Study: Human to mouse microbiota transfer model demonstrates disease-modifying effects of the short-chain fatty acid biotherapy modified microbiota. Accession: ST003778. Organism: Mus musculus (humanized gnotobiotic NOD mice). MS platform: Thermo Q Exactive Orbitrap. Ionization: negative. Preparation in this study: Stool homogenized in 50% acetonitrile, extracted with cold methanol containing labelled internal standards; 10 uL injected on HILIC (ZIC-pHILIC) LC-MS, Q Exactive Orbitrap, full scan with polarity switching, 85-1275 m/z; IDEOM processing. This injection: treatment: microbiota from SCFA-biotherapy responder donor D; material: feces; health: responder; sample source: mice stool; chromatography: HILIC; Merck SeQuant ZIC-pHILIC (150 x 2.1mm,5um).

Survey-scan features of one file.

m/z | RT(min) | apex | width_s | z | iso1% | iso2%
97.0406 | 7.35 | 9.9e5 | 3 | - | - | -
157.0513 | 7.35 | 7.8e5 | 4 | - | - | -
123.0563 | 7.35 | 7.2e5 | 4 | - | - | -
175.0619 | 7.35 | 6.3e5 | 5 | - | - | -
189.0772 | 7.35 | 5.7e5 | 6 | - | - | -
173.0827 | 7.35 | 5.7e5 | 4 | - | - | -
161.0824 | 7.35 | 5.6e5 | 5 | - | - | -
202.0727 | 7.35 | 3.9e5 | 5 | - | - | -
213.0884 | 7.35 | 3.7e5 | 5 | - | - | -
155.1076 | 7.35 | 3.1e5 | 17 | - | - | -
291.1377 | 7.35 | 3.0e5 | 26 | - | - | -
230.1035 | 7.35 | 2.6e5 | 13 | - | - | -
183.0664 | 7.35 | 2.6e5 | 8 | - | - | -
269.0154 | 7.37 | 2.5e5 | 7 | - | - | -
87.0450 | 7.40 | 2.4e6 | 44 | - | - | -
143.1076 | 7.41 | 7.2e5 | 34 | - | - | -
239.1400 | 7.43 | 2.8e5 | 31 | - | - | -
198.0408 | 7.43 | 2.6e5 | 56 | - | - | -
289.6299 | 7.44 | 5.7e5 | 18 | - | - | -
150.9892 | 7.44 | 3.1e5 | 72 | - | - | -
403.2699 | 7.44 | 2.7e5 | 16 | - | - | -
258.0850 | 7.46 | 2.5e5 | 6 | - | - | -
94.9805 | 7.48 | 1.7e6 | 9 | - | - | -
281.1297 | 7.48 | 1.1e6 | 19 | 2 | 46 | -
228.2049 | 7.48 | 2.6e5 | 48 | - | - | -
207.0120 | 7.49 | 6.3e5 | 12 | - | - | -
440.2682 | 7.49 | 4.4e5 | 13 | - | - | -
593.3319 | 7.49 | 4.2e5 | 5 | - | - | -
392.0984 | 7.49 | 4.2e5 | 5 | - | - | -
498.2892 | 7.49 | 4.1e5 | 15 | - | - | -
246.0758 | 7.49 | 2.8e5 | 12 | - | - | -
116.9344 | 7.51 | 1.9e6 | 11 | - | - | -
487.3058 | 7.51 | 1.3e6 | 14 | - | - | -
389.2698 | 7.51 | 1.2e6 | 15 | - | - | -
247.0822 | 7.51 | 6.9e5 | 3 | - | - | -
129.0919 | 7.51 | 4.7e5 | 10 | - | - | -
206.0461 | 7.51 | 2.5e5 | 8 | - | - | -
316.1351 | 7.52 | 2.4e6 | 11 | - | - | -
324.6340 | 7.52 | 1.7e6 | 9 | - | - | -
504.3404 | 7.52 | 7.6e5 | 5 | - | - | -
157.1232 | 7.52 | 3.7e5 | 49 | - | - | -
271.0614 | 7.54 | 2.4e6 | 15 | - | - | -
911.4996 | 7.54 | 1.5e6 | 6 | 1 | 30 | -
591.3173 | 7.54 | 1.4e6 | 5 | - | - | -
583.2934 | 7.54 | 1.1e6 | 5 | - | - | -
409.1909 | 7.54 | 9.4e5 | 5 | - | - | -
292.9974 | 7.54 | 8.3e5 | 5 | - | - | -
425.2502 | 7.54 | 7.0e5 | 11 | - | - | -
436.2841 | 7.54 | 6.5e5 | 4 | - | - | -
467.3360 | 7.54 | 5.6e5 | 5 | - | - | -
941.5092 | 7.55 | 2.3e6 | 14 | 1 | 70 | -
181.9916 | 7.55 | 1.4e6 | 5 | - | - | -
455.1012 | 7.55 | 1.3e6 | 4 | - | - | -
115.0764 | 7.55 | 1.1e6 | 5 | - | - | -
137.0242 | 7.55 | 8.8e5 | 8 | - | - | -
526.3663 | 7.55 | 7.8e5 | 7 | - | - | -
163.0400 | 7.55 | 7.4e5 | 5 | - | - | -
122.0246 | 7.55 | 5.8e5 | 5 | - | - | -
164.1131 | 7.57 | 2.6e6 | 7 | - | - | -
295.1556 | 7.57 | 2.6e6 | 10 | - | - | -
232.0597 | 7.57 | 2.2e6 | 5 | - | - | -
611.2557 | 7.57 | 2.2e6 | 10 | - | - | -
264.1387 | 7.57 | 2.0e6 | 7 | - | - | -
123.9018 | 7.57 | 1.7e6 | 5 | - | - | -
214.0940 | 7.57 | 1.2e6 | 5 | - | - | -
485.3268 | 7.57 | 1.0e6 | 9 | - | - | -
273.1128 | 7.57 | 1.0e6 | 4 | - | - | -
203.1289 | 7.57 | 5.2e5 | 5 | - | - | -
299.1282 | 7.58 | 1.6e6 | 6 | - | - | -
512.2680 | 7.58 | 1.6e6 | 10 | - | - | -
287.1280 | 7.58 | 1.5e6 | 8 | - | - | -
385.2340 | 7.58 | 1.3e6 | 6 | - | - | -
304.1303 | 7.60 | 2.7e6 | 7 | - | - | -
171.1026 | 7.60 | 2.6e6 | 17 | - | - | -
255.0179 | 7.60 | 2.6e6 | 5 | - | - | -
195.0858 | 7.60 | 2.2e6 | 11 | - | - | -
343.0825 | 7.60 | 2.1e6 | 9 | - | - | -
262.0724 | 7.60 | 2.0e6 | 12 | - | - | -
233.0929 | 7.60 | 1.8e6 | 6 | - | - | -
592.2253 | 7.60 | 1.8e6 | 8 | - | - | -
379.1023 | 7.60 | 1.7e6 | 5 | - | - | -
381.1916 | 7.60 | 1.5e6 | 10 | - | - | -
337.0921 | 7.61 | 2.7e6 | 8 | - | - | -
461.6718 | 7.61 | 2.6e6 | 4 | - | - | -
277.1223 | 7.61 | 2.6e6 | 8 | - | - | -
151.0583 | 7.61 | 2.4e6 | 5 | - | - | -
167.0712 | 7.61 | 2.2e6 | 7 | - | - | -
367.1025 | 7.61 | 2.1e6 | 8 | - | - | -
203.0835 | 7.61 | 2.1e6 | 8 | - | - | -
305.0879 | 7.61 | 2.1e6 | 14 | - | - | -
171.0663 | 7.61 | 2.0e6 | 8 | - | - | -
301.0560 | 7.61 | 1.9e6 | 8 | - | - | -
309.0979 | 7.61 | 1.8e6 | 6 | - | - | -
389.1640 | 7.61 | 1.7e6 | 7 | - | - | -
227.0930 | 7.61 | 1.7e6 | 10 | - | - | -
281.0673 | 7.61 | 1.7e6 | 9 | - | - | -
247.0823 | 7.61 | 1.7e6 | 12 | - | - | -
353.0873 | 7.61 | 1.5e6 | 10 | - | - | -
207.0665 | 7.61 | 1.5e6 | 8 | - | - | -
304.0835 | 7.61 | 1.5e6 | 7 | - | - | -
